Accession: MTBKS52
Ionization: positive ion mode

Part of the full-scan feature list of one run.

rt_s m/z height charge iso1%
651 169.975 1.0e1 - -
652 112.519 1.4e1 - -
652 114.967 6.1e0 - -
652 109.021 6.1e0 - -
653 143.037 6.1e0 - -
654 419.247 6.1e0 - -
655 158.004 2.4e1 - -
655 520.274 1.8e1 - -
655 130.008 1.7e1 - -
655 159.965 1.0e1 - -
656 141.962 5.4e1 - -
656 348.138 1.0e1 - -
657 100.013 9.8e0 - -
657 139.982 2.7e1 - -
658 111.982 1.4e1 - -
658 112.516 1.3e1 - -
658 113.962 4.6e1 - -
658 186.958 3.9e1 - -
658 115.967 2.7e1 - -
659 577.285 2.2e1 - -
659 145.952 1.0e1 - -
659 776.421 9.1e0 - -
659 792.450 8.1e0 - -
659 117.965 7.1e0 - -
660 100.508 3.3e1 - -
660 102.007 8.1e0 - -
660 158.002 1.8e1 - -
660 241.889 1.5e1 - -
660 114.968 7.1e0 - -
661 833.312 6.1e0 - -
661 829.333 1.1e1 - -
661 330.142 7.0e0 - -
662 130.009 1.5e1 - -
662 331.138 1.4e1 - -
662 733.330 7.1e0 - -
663 143.962 2.6e1 - -
663 758.422 7.1e0 - -
663 301.208 6.1e0 - -
663 176.972 6.1e0 - -
664 111.522 2.3e1 - -
664 351.147 1.6e1 - -
664 258.894 1.1e1 - -
664 102.015 7.1e0 - -
664 115.966 2.3e1 - -
664 165.990 7.1e0 - -
665 775.417 2.6e1 - -
665 145.924 8.8e0 - -
666 110.521 9.1e0 - -
666 487.243 2.3e1 - -
667 334.252 2.8e1 - -
667 241.888 1.6e1 - -
668 158.006 2.5e1 - -
668 113.012 1.3e1 - -
668 178.992 6.1e0 - -
669 558.149 9.9e0 - -
669 661.373 6.8e0 - -
669 527.230 1.8e1 - -
669 112.521 1.4e1 - -
670 334.245 3.4e1 - -
670 337.269 2.3e1 - -
670 130.967 2.6e1 - -
671 100.011 7.1e0 - -
671 158.001 2.3e1 - -
671 140.997 2.2e1 - -
671 469.227 1.6e1 - -
672 141.962 4.8e1 - -
672 479.292 4.2e1 - -
672 159.964 7.1e0 - -
673 111.519 3.0e1 - -
673 184.989 2.4e1 - -
673 243.887 1.0e1 - -
673 130.965 3.1e1 - -
673 145.925 7.6e0 - -
674 140.994 1.8e1 - -
674 288.623 6.1e0 - -
675 165.987 9.1e0 - -
676 139.024 6.1e0 - -
676 596.305 2.5e1 - -
676 130.006 1.4e1 - -
676 169.980 8.1e0 - -
676 102.009 7.0e0 - -
677 110.516 6.1e0 - -
677 453.246 6.1e0 - -
678 561.262 3.4e1 - -
678 113.014 1.8e1 - -
678 634.198 2.5e1 - -
678 112.515 1.4e1 - -
678 100.016 9.0e0 - -
678 831.344 7.1e0 - -
679 101.077 1.3e1 - -
680 633.195 5.3e1 - -
680 637.212 2.2e1 - -
680 601.251 1.8e1 - -
680 562.284 1.3e1 - -
680 102.088 1.1e1 - -
680 100.508 3.6e1 - -
680 141.989 1.5e1 - -
681 532.350 3.1e1 - -
681 279.239 1.2e1 - -
681 144.984 8.1e0 - -
681 618.220 6.6e0 - -
681 491.194 6.1e0 - -
682 632.187 4.3e1 - -
682 184.983 3.1e1 - -
682 831.319 1.1e1 - -
682 153.985 8.1e0 - -
682 158.003 2.3e1 - -
682 538.300 1.7e1 - -
682 154.984 1.5e1 - -
683 498.316 2.4e1 - -
683 568.239 2.0e1 - -
683 100.011 1.1e1 - -
683 102.013 6.8e0 - -
683 137.959 6.1e0 - -
683 145.951 1.5e1 - -
684 143.960 2.9e1 - -
684 140.961 8.6e0 - -
685 560.375 1.9e1 - -
685 531.393 1.0e1 - -
685 757.425 7.1e0 - -
685 285.119 6.1e0 - -
685 532.344 3.4e1 - -
685 113.015 1.8e1 - -
685 336.257 1.8e1 - -
685 275.203 1.5e1 - -
685 515.311 1.1e1 - -
686 482.312 1.0e1 - -
686 469.226 3.2e1 - -
686 128.952 2.5e1 - -
687 293.214 1.8e1 - -
687 775.419 2.6e1 - -
688 140.996 1.8e1 - -
689 139.988 4.4e1 - -
689 141.958 4.1e1 - -
689 184.983 2.9e1 - -
689 337.267 1.4e1 - -
689 111.986 1.2e1 - -
689 460.277 1.2e1 - -
689 243.898 6.1e0 - -
690 507.260 2.2e1 - -
690 505.234 1.4e1 - -
690 130.004 1.4e1 - -
690 163.998 6.6e0 - -
690 115.964 2.2e1 - -
690 469.131 6.5e0 - -
691 333.239 4.1e1 - -
691 489.245 1.2e1 - -
692 522.343 4.5e1 - -
692 111.520 2.6e1 - -
692 130.009 1.5e1 - -
692 334.242 1.3e1 - -
694 261.225 4.3e1 - -
694 635.194 2.5e1 - -
694 489.265 1.9e1 - -
694 452.235 1.8e1 - -
694 546.367 3.1e1 - -
694 507.279 2.1e1 - -
695 533.341 2.3e1 - -
695 100.012 1.4e1 - -
695 101.071 1.2e1 - -
695 117.959 1.1e1 - -
695 113.018 1.5e1 - -
695 112.965 9.1e0 - -
695 101.507 7.1e0 - -
695 577.205 6.1e0 - -
696 110.018 4.3e1 - -
696 580.281 3.1e1 - -
696 632.192 2.0e1 - -
696 405.262 1.6e1 - -
696 243.205 1.4e1 - -
696 111.521 3.0e1 - -
696 139.028 6.1e0 - -
697 568.229 2.7e1 - -
697 336.257 2.2e1 - -
697 406.182 1.6e1 - -
697 573.233 9.1e0 - -
698 560.378 2.9e1 - -
698 128.954 2.9e1 - -
698 158.003 2.0e1 - -
698 539.293 1.8e1 - -
698 241.883 1.3e1 - -
699 113.965 5.0e1 - -
699 633.192 2.5e1 - -
699 543.282 1.8e1 - -
699 112.518 1.4e1 - -
699 407.182 9.1e0 - -
699 169.972 6.1e0 - -
699 102.014 6.1e0 - -
699 560.369 3.0e1 - -
699 546.359 2.3e1 - -
699 142.985 9.1e0 - -
699 124.956 6.7e0 - -
699 101.010 6.1e0 - -
700 538.297 3.5e1 - -
700 553.264 1.1e1 - -
700 223.990 1.1e1 - -
700 544.764 9.1e0 - -
700 581.298 8.1e0 - -
700 279.233 2.4e1 - -
700 183.988 6.1e0 - -
